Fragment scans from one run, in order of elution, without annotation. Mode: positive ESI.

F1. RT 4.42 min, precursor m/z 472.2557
133.0870 (80), 469.7502 (70), 472.2550 (999)

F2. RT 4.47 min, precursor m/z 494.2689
133.0876 (56), 144.0788 (55), 210.1139 (42), 494.2678 (999)

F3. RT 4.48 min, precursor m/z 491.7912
155.0958 (930), 166.0897 (999), 469.2422 (576)

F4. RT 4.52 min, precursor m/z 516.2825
133.0877 (83), 144.0744 (74), 166.0910 (63), 177.1127 (71), 188.0992 (54), 513.2689 (74), 513.7735 (111), 514.2797 (45), 516.2830 (999)

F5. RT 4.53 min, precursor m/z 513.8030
133.0853 (614), 144.0736 (999), 175.1001 (304), 177.1101 (570), 243.1185 (420)

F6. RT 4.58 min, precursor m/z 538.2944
133.0841 (87), 144.0801 (149), 166.0900 (63), 536.2786 (54), 538.2922 (999)

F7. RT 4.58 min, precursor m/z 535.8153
133.0865 (747), 144.0761 (999), 177.1108 (919)

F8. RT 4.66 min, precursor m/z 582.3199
133.0836 (40), 144.0774 (43), 166.0936 (47), 177.1131 (63), 582.3226 (999)

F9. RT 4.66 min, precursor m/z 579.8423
133.0863 (999), 144.0757 (640), 177.1106 (804), 188.1025 (619)

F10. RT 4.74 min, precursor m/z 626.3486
133.0843 (63), 144.0764 (54), 177.1126 (51), 221.1400 (48), 623.8343 (45), 626.3479 (999)

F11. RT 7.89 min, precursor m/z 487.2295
142.9372 (105), 365.1419 (49), 367.2808 (125), 383.1521 (65), 401.1673 (35), 407.2752 (64), 408.2753 (32), 419.1741 (117), 420.1855 (31), 437.1855 (67), 442.1879 (31), 487.2295 (999)

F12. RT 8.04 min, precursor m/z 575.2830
133.0864 (44), 149.0250 (60), 193.0521 (37), 455.3333 (138), 495.3103 (39), 575.2838 (999)

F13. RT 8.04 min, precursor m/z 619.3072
499.3601 (85), 500.3735 (30), 619.3079 (999)

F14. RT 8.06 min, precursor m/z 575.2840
133.0862 (31), 455.3316 (50), 456.3488 (38), 495.3311 (33), 495.3933 (28), 575.2850 (999)

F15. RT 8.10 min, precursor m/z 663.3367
543.3889 (55), 544.3924 (27), 562.4015 (20), 663.3370 (999)

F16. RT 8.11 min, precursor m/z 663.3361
543.3876 (47), 544.3951 (11), 561.3975 (13), 562.3979 (11), 563.4017 (12), 661.3885 (16), 663.3358 (999)

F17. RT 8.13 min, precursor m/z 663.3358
133.0876 (19), 543.3883 (53), 544.3873 (12), 561.3974 (8), 562.3977 (7), 563.3956 (10), 583.3787 (9), 661.3207 (10), 663.3367 (999)

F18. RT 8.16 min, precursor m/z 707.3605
587.4088 (35), 606.4203 (25), 607.4248 (33), 707.3614 (999)

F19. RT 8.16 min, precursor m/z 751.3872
631.4382 (39), 649.4468 (37), 650.4466 (49), 651.4478 (47), 652.4672 (28), 751.3870 (999)

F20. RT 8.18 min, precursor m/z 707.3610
587.4053 (44), 607.4351 (45), 707.3616 (999)

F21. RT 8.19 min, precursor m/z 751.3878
133.0827 (30), 631.4362 (47), 651.4586 (40), 751.3867 (999)

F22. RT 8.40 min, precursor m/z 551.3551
465.2510 (54), 551.3535 (999)

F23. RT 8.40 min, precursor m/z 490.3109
133.0857 (120), 177.1125 (117), 333.1880 (166), 377.2035 (55), 487.3083 (115), 487.8040 (68), 490.3096 (999)

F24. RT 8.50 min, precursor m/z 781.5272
781.5259 (999)

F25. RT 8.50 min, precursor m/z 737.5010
737.3344 (10), 737.5004 (999)

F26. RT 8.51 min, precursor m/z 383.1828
142.9368 (92), 311.3058 (71), 324.3246 (999), 325.3298 (111), 383.1799 (155)

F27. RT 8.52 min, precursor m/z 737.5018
737.5032 (999)

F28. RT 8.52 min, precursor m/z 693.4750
693.3187 (7), 693.4771 (999)

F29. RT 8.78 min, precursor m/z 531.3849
529.3922 (44), 531.3843 (999)

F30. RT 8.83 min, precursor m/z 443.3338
309.2783 (53), 443.3344 (999)

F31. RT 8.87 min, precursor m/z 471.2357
142.9382 (154), 391.2805 (61), 471.2350 (999)

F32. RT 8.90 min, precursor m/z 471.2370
142.9380 (147), 351.2838 (27), 391.2793 (27), 471.2375 (999)

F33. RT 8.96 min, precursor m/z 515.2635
142.9382 (69), 395.3035 (39), 515.2620 (999)

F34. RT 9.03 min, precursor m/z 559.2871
439.3390 (82), 479.3421 (54), 559.2863 (999)

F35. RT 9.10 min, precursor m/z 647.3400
527.3920 (52), 528.4154 (22), 614.8883 (27), 647.3389 (999)

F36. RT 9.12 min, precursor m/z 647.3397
527.3893 (29), 647.3396 (999)

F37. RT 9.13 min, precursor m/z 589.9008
133.0877 (525), 144.0755 (569), 177.1115 (999), 210.1169 (481), 221.1420 (376), 333.1929 (413), 377.2190 (400)

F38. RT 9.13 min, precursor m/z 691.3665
177.1117 (28), 571.4158 (50), 591.4404 (46), 691.3655 (999)

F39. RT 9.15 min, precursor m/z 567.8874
133.0851 (839), 144.0773 (694), 166.0909 (801), 177.1102 (999), 188.0977 (368), 331.1707 (380), 333.1908 (490), 377.2123 (845), 419.2251 (355)

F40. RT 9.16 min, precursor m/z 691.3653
571.4136 (37), 691.3666 (999)

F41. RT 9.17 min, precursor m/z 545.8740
102.0629 (201), 133.0856 (668), 134.0898 (194), 146.0925 (219), 166.0876 (276), 177.1109 (999), 289.1581 (374), 333.1889 (413), 377.2124 (310), 525.2792 (205)

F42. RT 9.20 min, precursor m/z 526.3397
133.0878 (64), 144.0756 (63), 166.0920 (38), 177.1139 (67), 333.1818 (100), 377.2159 (88), 419.2260 (66), 421.2333 (44), 457.3021 (39), 481.2694 (40), 523.8314 (59), 526.3403 (999)

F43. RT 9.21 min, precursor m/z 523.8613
133.0864 (907), 144.0773 (688), 166.0874 (410), 177.1113 (695), 221.1385 (749), 333.1902 (510), 375.1990 (407), 377.2141 (999)

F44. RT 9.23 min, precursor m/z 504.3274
133.0838 (84), 144.0760 (156), 177.1117 (76), 221.1430 (48), 289.1653 (65), 331.1728 (54), 377.2140 (69), 481.2502 (69), 501.3681 (95), 501.8258 (75), 502.3907 (65), 504.3253 (999)

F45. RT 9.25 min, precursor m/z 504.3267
133.0868 (127), 166.0922 (58), 177.1113 (57), 188.1021 (53), 221.1383 (54), 333.1934 (60), 377.2071 (67), 399.2713 (52), 501.3788 (61), 504.3271 (999)

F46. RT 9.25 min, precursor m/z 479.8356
133.0857 (996), 166.0910 (612), 177.1115 (999), 377.2142 (595)

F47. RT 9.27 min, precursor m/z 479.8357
133.0851 (999), 144.0752 (879), 166.0890 (279), 177.1112 (399), 188.1075 (274), 221.1384 (342), 333.1877 (313), 334.1897 (279), 375.1974 (238), 377.2105 (256), 419.2239 (401)

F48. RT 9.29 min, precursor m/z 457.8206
133.0872 (999), 144.0738 (894), 377.2075 (922)

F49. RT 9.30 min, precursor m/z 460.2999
166.0869 (55), 177.1116 (61), 289.1628 (65), 437.2323 (53), 460.2995 (999)

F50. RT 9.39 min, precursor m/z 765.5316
765.5314 (999)

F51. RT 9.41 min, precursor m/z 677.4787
677.4793 (999)

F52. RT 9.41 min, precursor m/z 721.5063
133.0852 (20), 721.5042 (999)

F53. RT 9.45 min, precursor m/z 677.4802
677.4811 (999)

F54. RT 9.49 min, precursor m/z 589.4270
411.3674 (20), 589.4279 (999)

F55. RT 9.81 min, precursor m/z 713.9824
133.0857 (999), 144.0747 (686), 166.0897 (437), 177.1115 (430), 188.1098 (469), 210.1156 (411), 221.1341 (370), 265.1649 (435), 333.1893 (325), 421.2363 (330)

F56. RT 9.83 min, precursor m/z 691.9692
102.0685 (191), 133.0851 (999), 134.0908 (162), 144.0759 (391), 155.0992 (166), 166.0917 (251), 177.1115 (579), 179.1277 (158), 188.0977 (183), 210.1132 (216), 221.1349 (263), 333.1904 (283), 377.2154 (174)

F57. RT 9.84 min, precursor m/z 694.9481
133.0865 (43), 144.0755 (65), 166.0895 (66), 177.1132 (78), 188.0990 (40), 210.1219 (41), 221.1386 (46), 289.1565 (37), 377.2149 (37), 378.2210 (33), 421.2328 (49), 499.3580 (43), 691.4934 (182), 692.4966 (235), 694.9487 (999)

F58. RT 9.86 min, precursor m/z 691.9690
117.0890 (453), 133.0854 (977), 144.0754 (999), 166.0914 (721), 177.1079 (765), 333.1878 (478), 377.2204 (555), 421.2419 (327)

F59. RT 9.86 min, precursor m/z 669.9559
133.0858 (999), 144.0775 (546), 155.1005 (257), 166.0885 (536), 177.1116 (750), 188.1010 (837), 221.1378 (377), 232.1252 (178), 311.2970 (239), 333.1872 (222), 377.2145 (176), 413.2771 (270), 419.2284 (237), 421.2336 (405), 457.3126 (184), 507.2860 (242)

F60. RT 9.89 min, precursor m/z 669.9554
133.0862 (999), 134.0927 (270), 144.0772 (729), 166.0884 (550), 177.1119 (517), 188.1039 (484), 199.0923 (251), 221.1394 (458), 333.1828 (336), 377.2166 (785), 413.2832 (404), 427.2909 (256), 443.3055 (266), 471.3299 (273), 640.3597 (247)

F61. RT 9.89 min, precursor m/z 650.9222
133.0850 (101), 144.0759 (49), 166.0909 (42), 177.1111 (121), 188.1009 (44), 210.1163 (31), 221.1378 (31), 333.1911 (53), 377.2153 (58), 421.2422 (41), 647.4701 (201), 648.4720 (226), 650.9219 (999)

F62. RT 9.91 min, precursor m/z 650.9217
133.0867 (34), 144.0764 (115), 166.0883 (35), 177.1109 (42), 210.1171 (22), 333.1924 (39), 377.2157 (23), 378.2171 (18), 421.2316 (29), 485.3441 (16), 647.4660 (121), 648.4709 (139), 650.9233 (999)

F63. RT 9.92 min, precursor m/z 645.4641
133.0849 (999), 144.0764 (725), 146.0938 (574), 166.0886 (359), 177.1132 (895), 188.1035 (272), 221.1350 (253), 225.2562 (212), 289.1608 (243), 300.2232 (325), 311.2963 (329), 333.1881 (329), 377.2158 (262), 641.9252 (364)

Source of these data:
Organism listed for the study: Homo sapiens
Mass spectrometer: maXis
Material: child mattress dust
Health: no asthma
Data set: Mattress Dust
Keywords: asthma
Repository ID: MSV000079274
